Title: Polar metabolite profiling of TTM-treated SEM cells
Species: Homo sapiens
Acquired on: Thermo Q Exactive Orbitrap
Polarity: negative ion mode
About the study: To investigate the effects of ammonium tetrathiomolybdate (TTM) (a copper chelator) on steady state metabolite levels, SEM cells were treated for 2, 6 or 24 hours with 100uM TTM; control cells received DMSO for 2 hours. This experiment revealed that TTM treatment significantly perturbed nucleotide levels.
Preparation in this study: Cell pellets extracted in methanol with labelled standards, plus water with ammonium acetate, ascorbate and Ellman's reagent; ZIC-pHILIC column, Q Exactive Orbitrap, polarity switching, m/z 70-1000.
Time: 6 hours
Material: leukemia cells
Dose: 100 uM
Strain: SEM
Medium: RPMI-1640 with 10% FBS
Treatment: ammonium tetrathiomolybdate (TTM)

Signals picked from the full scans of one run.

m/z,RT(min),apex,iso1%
429.088,8.53,9.9e5,-
143.071,8.53,5.5e5,-
356.083,8.53,4.8e5,-
399.078,8.53,4.7e5,-
391.068,8.53,3.1e5,-
285.072,8.53,2.9e5,-
335.078,8.53,2.9e5,-
131.035,8.55,1.3e6,-
139.984,8.55,1.1e6,-
165.019,8.55,8.1e5,-
401.093,8.55,7.5e5,-
351.055,8.55,4.8e5,-
367.088,8.55,3.7e5,-
259.984,8.57,3.7e6,-
169.991,8.57,3.2e6,-
160.842,8.57,3.0e6,-
276.987,8.57,2.4e6,-
118.051,8.57,2.3e6,-
219.031,8.57,2.2e6,-
152.989,8.57,1.9e6,-
155.992,8.57,1.8e6,-
155.000,8.57,1.8e6,-
234.061,8.57,1.4e6,-
350.974,8.57,1.4e6,-
260.992,8.57,1.2e6,-
110.991,8.57,1.0e6,-
393.000,8.57,8.6e5,-
214.035,8.57,8.3e5,-
421.011,8.57,7.5e5,-
390.103,8.57,7.3e5,-
293.067,8.57,7.0e5,-
436.077,8.57,6.8e5,-
221.066,8.57,6.5e5,-
292.072,8.57,6.1e5,-
165.906,8.57,5.6e5,-
163.908,8.57,5.5e5,-
157.014,8.57,5.0e5,-
405.084,8.57,3.4e5,-
392.132,8.57,3.2e5,-
178.991,8.57,2.8e5,-
231.062,8.59,2.6e6,-
325.023,8.59,1.1e6,-
188.056,8.59,1.0e6,-
391.088,8.59,8.2e5,-
114.056,8.59,6.7e5,-
125.006,8.59,5.9e5,-
279.072,8.59,5.2e5,-
98.024,8.59,5.0e5,-
224.020,8.59,4.9e5,-
374.017,8.59,4.7e5,-
222.998,8.59,4.2e5,-
169.007,8.59,3.0e5,-
343.033,8.61,3.2e6,-
301.077,8.61,1.5e6,-
373.025,8.61,1.0e6,-
256.095,8.61,9.6e5,-
123.061,8.61,7.8e5,-
411.094,8.63,2.0e6,-
242.079,8.63,7.8e5,-
420.067,8.63,4.3e5,-
386.093,8.63,4.3e5,-
357.067,8.65,3.3e6,-
165.049,8.65,2.5e6,-
318.096,8.65,2.3e6,-
369.084,8.65,1.7e6,-
439.148,8.65,1.3e6,27
397.079,8.65,1.3e6,-
191.037,8.65,9.3e5,-
283.264,8.65,6.7e5,-
369.044,8.65,6.4e5,-
421.062,8.65,6.3e5,-
397.109,8.65,6.1e5,-
406.099,8.65,5.2e5,-
345.046,8.65,3.6e5,-
223.045,8.67,3.2e6,-
422.143,8.67,2.7e6,-
171.006,8.67,2.6e6,-
451.021,8.67,2.2e6,-
327.029,8.67,1.6e6,-
431.104,8.67,1.3e6,-
281.030,8.67,7.5e5,-
275.088,8.67,6.9e5,-
171.139,8.67,6.0e5,-
365.072,8.67,5.6e5,-
159.066,8.67,4.7e5,-
396.024,8.67,4.7e5,-
376.128,8.67,4.5e5,-
321.092,8.67,3.4e5,-
353.070,8.69,3.5e6,18
229.958,8.69,1.4e6,-
157.123,8.69,1.3e6,-
366.072,8.69,1.1e6,-
172.025,8.69,8.9e5,-
84.770,8.69,8.1e5,-
100.040,8.69,7.4e5,-
403.109,8.69,6.8e5,-
298.039,8.69,5.6e5,-
765.030,8.69,5.1e5,-
91.731,8.69,3.3e5,-
197.022,8.71,8.5e5,-
